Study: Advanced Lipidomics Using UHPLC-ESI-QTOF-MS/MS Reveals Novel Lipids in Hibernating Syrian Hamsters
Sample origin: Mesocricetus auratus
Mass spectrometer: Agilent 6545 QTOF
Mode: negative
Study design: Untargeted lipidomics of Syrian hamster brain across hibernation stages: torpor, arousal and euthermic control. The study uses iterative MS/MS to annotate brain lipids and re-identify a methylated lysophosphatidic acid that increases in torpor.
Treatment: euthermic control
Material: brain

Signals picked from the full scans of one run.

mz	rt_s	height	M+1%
472.002	838	1.4e3	-
808.775	839	2.2e3	-
317.020	839	9.1e2	-
820.775	840	1.1e3	-
729.026	842	1.7e3	-
933.859	844	1.6e3	-
143.021	844	1.1e3	-
934.870	845	1.5e3	53
965.998	845	1.2e3	-
906.849	845	1.0e3	57
715.018	847	1.7e3	-
950.875	847	9.7e2	-
895.008	849	1.3e3	-
577.592	849	9.7e2	-
719.589	849	2.3e3	-
341.201	850	9.7e2	-
699.477	851	1.2e3	-
822.790	852	2.4e3	59
920.864	861	1.3e3	-
446.965	861	1.1e3	-
299.257	861	1.3e3	-
948.895	861	1.2e3	57
364.976	862	9.8e2	-
921.867	862	9.3e2	-
309.172	863	2.1e3	-
509.019	863	1.4e3	-
552.029	863	9.3e2	-
964.890	864	1.2e3	63
238.073	864	1.0e3	-
983.016	865	3.2e3	-
689.015	865	1.2e3	-
441.032	866	3.8e3	-
313.166	867	1.2e3	-
482.297	867	9.1e2	-
186.112	868	9.0e2	-
119.946	869	1.2e3	-
519.347	869	1.2e3	-
446.963	871	9.8e2	-
340.202	872	3.7e3	-
832.931	872	9.0e2	-
353.200	874	1.1e3	-
773.002	875	1.2e3	-
139.005	878	9.2e2	-
962.905	878	9.1e2	-
934.879	880	1.2e3	60
900.943	881	1.4e3	-
481.025	881	1.0e3	-
366.269	884	1.2e3	-
389.999	884	1.2e3	-
319.015	884	1.0e3	-
446.965	886	1.0e3	-
850.822	886	1.0e3	-
399.022	888	1.4e3	-
475.173	892	9.2e2	-
227.200	893	2.5e3	-
142.019	893	4.3e3	-
419.238	893	1.9e3	-
948.896	897	1.3e3	-
992.921	897	9.2e2	-
483.021	900	2.8e3	-
269.211	901	1.9e3	-
341.198	903	1.2e3	-
818.947	903	9.1e2	-
1071.894	905	3.5e3	79
1134.890	905	1.8e3	77
485.001	905	1.6e3	-
482.316	909	1.1e3	-
446.969	910	9.6e2	-
132.922	912	2.7e3	-
241.216	912	3.2e3	-
297.242	913	2.5e3	-
121.028	916	1.9e3	-
591.018	916	9.2e2	-
963.915	916	9.2e2	-
565.024	924	2.7e3	-
771.016	925	1.8e3	-
265.146	926	3.7e3	-
341.268	927	1.1e3	-
326.186	928	4.2e3	-
116.972	928	4.6e3	-
433.318	928	9.1e2	-
413.038	930	1.0e3	-
605.022	931	1.4e3	-
101.060	932	9.5e2	-
1004.025	933	1.0e3	-
120.923	933	9.9e2	-
552.028	933	9.2e2	-
591.018	934	9.5e2	-
773.003	935	1.2e3	-
348.013	936	1.2e3	-
446.964	937	9.2e2	-
359.030	938	2.8e3	-
976.926	938	1.1e3	72
242.175	939	1.1e3	-
1020.957	939	9.1e2	-
529.273	942	1.2e3	-
523.032	945	2.3e3	-
570.972	946	1.1e3	-
732.981	948	1.9e3	-
239.066	949	2.9e3	-
482.319	949	1.2e3	-
199.169	950	1.5e3	-
353.202	951	1.4e3	-
495.441	951	9.4e2	-
382.376	952	9.1e2	-
312.171	953	3.8e3	-
185.080	955	1.2e3	-
605.026	956	9.9e2	-
298.155	956	1.2e3	-
446.966	957	1.2e3	-
337.203	957	1.1e3	-
503.205	957	9.2e2	-
940.952	959	1.0e3	-
853.000	959	9.0e2	-
647.027	963	2.8e3	-
997.012	965	2.2e3	-
263.011	965	1.1e3	-
297.152	966	5.1e3	-
359.186	966	1.0e3	-
983.018	968	3.3e3	-
304.046	968	1.1e3	-
693.971	969	1.0e3	-
896.984	970	1.3e3	-
868.001	972	1.2e3	-
118.969	974	1.8e3	-
446.963	974	9.6e2	-
513.990	979	1.4e3	-
611.275	979	1.0e3	-
1051.945	981	9.8e2	-
402.998	981	1.4e3	-
353.203	982	1.1e3	-
482.319	986	1.1e3	-
446.963	990	1.1e3	-
776.962	990	9.8e2	-
1079.977	991	9.9e2	-
552.028	991	9.3e2	-
982.995	992	5.0e3	-
421.202	994	1.4e3	-
444.983	995	2.0e3	-
882.979	995	1.2e3	-
734.961	996	9.3e2	-
327.182	996	1.4e3	-
138.019	997	1.1e3	-
813.007	998	1.5e3	-
773.002	999	1.3e3	-
353.202	1001	1.2e3	-
940.954	1003	1.1e3	-
482.320	1003	9.4e2	-
955.970	1008	1.1e3	-
373.202	1008	9.5e2	-
362.980	1008	1.6e3	-
236.077	1011	5.3e3	-
482.312	1011	9.2e2	-
430.016	1014	9.1e2	-
446.962	1016	1.1e3	-
271.227	1018	1.4e3	-
552.030	1018	9.6e2	-
633.018	1020	3.1e3	-
183.101	1020	2.1e3	-
482.319	1020	1.2e3	-
446.966	1022	9.9e2	-
512.019	1024	2.3e3	-
816.959	1024	1.9e3	-
687.022	1025	9.9e2	-
820.908	1025	9.9e2	-
692.968	1026	1.7e3	-
407.186	1030	2.0e3	-
224.022	1030	1.1e3	-
526.988	1031	2.0e3	-
860.924	1031	1.2e3	-
650.978	1032	2.0e3	-
983.995	1033	1.3e3	31
818.951	1034	9.0e2	-
270.250	1035	1.2e3	-
446.964	1035	1.2e3	-
595.994	1038	1.4e3	-
677.996	1038	9.0e2	-
171.101	1038	1.8e3	-
143.990	1039	5.6e3	-
486.972	1042	2.4e3	-
200.946	1043	9.3e2	-
322.966	1045	1.7e3	-
1023.976	1045	1.4e3	-
568.975	1047	2.4e3	-
265.007	1048	2.3e3	-
774.969	1049	2.5e3	-
277.027	1050	2.0e3	-
185.117	1052	9.0e2	-
610.967	1057	1.4e3	-
253.216	1058	1.2e3	-
731.005	1060	9.0e2	-
101.001	1061	1.3e3	-
187.096	1067	1.6e3	-
509.018	1067	1.2e3	-
489.189	1067	1.1e3	-
940.953	1068	1.4e3	-
446.962	1068	1.2e3	-
213.185	1071	1.3e3	-
146.965	1072	2.4e3	-
898.962	1072	1.4e3	-
393.170	1073	1.6e3	-
183.004	1074	3.0e3	-
306.025	1074	1.7e3	-
844.950	1075	1.6e3	-
101.933	1076	7.4e3	-
102.931	1076	2.3e3	-
758.999	1077	2.0e3	-
880.997	1077	1.7e3	-
115.919	1077	5.4e3	-
814.987	1077	2.2e3	-
608.992	1077	2.2e3	-
856.973	1077	2.0e3	-
690.997	1077	1.9e3	-
839.024	1077	1.3e3	-
717.010	1078	7.4e3	18
841.001	1078	7.3e3	20
429.013	1078	6.3e3	-
551.023	1078	5.7e3	18
923.004	1078	5.0e3	26
757.020	1078	4.6e3	26
924.979	1078	3.8e3	23
884.964	1078	2.7e3	25
964.992	1078	2.5e3	-
1046.994	1078	1.5e3	-
938.988	1078	1.4e3	-
1170.987	1078	1.4e3	-
1088.983	1078	1.1e3	-
1128.991	1078	1.1e3	-
804.935	1078	1.0e3	-
1252.988	1078	1.0e3	-
1376.977	1078	9.9e2	-
554.979	1078	1.2e3	-
842.963	1078	9.5e2	-
553.005	1079	1.7e3	-
117.019	1079	1.4e3	-
430.987	1079	1.3e3	-
101.002	1079	1.3e3	-
676.995	1079	9.4e2	-
596.967	1079	9.2e2	-
842.591	1079	3.6e3	50
816.575	1079	2.8e3	-
698.964	1079	2.7e3	20
471.001	1079	2.7e3	-
574.972	1079	2.6e3	15
656.975	1079	2.4e3	20
844.606	1079	2.2e3	50
635.008	1079	2.2e3	-
410.966	1079	2.2e3	-
780.966	1079	1.9e3	-
1039.925	1079	1.7e3	35
204.971	1079	1.3e3	-
390.890	1079	1.3e3	-
328.964	1079	1.3e3	-
872.635	1079	1.1e3	-
186.897	1079	1.0e3	-
822.954	1079	9.8e2	-
788.545	1079	9.5e2	-
512.990	1079	9.4e2	-
856.607	1079	9.3e2	-
308.887	1079	9.2e2	-
184.896	1080	3.5e3	-
492.969	1080	3.1e3	19
120.923	1080	2.9e3	-
1020.025	1080	2.8e3	-
142.940	1080	1.7e3	-
388.999	1080	1.5e3	-
224.912	1080	1.3e3	-
188.898	1080	1.1e3	-
680.916	1080	1.0e3	27
306.995	1080	2.5e3	-
268.927	1080	1.7e3	-
185.897	1080	1.1e3	-
598.913	1080	1.1e3	-
116.928	1081	6.9e3	-
126.058	1081	4.7e3	-
187.014	1081	1.7e3	-
106.989	1081	1.4e3	-
616.960	1081	1.2e3	-
364.953	1081	1.7e3	-
446.955	1081	1.6e3	-
147.005	1081	1.6e3	-
528.964	1081	1.3e3	-
200.945	1082	2.8e3	-
282.948	1082	2.7e3	-
215.046	1082	1.1e3	-
151.995	1082	6.1e3	-
172.998	1082	1.8e3	-
131.034	1082	1.3e3	-
149.979	1082	1.2e3	-
260.873	1082	9.9e2	-
178.842	1083	2.2e3	-
180.839	1083	1.0e3	-
228.939	1083	2.6e3	-
222.790	1083	9.4e2	-
184.944	1084	3.2e3	-
176.843	1084	1.4e3	-
110.007	1084	1.3e3	-
111.004	1084	2.4e3	-
469.007	1086	9.3e2	-
244.911	1086	9.0e2	-
115.003	1094	1.6e3	-
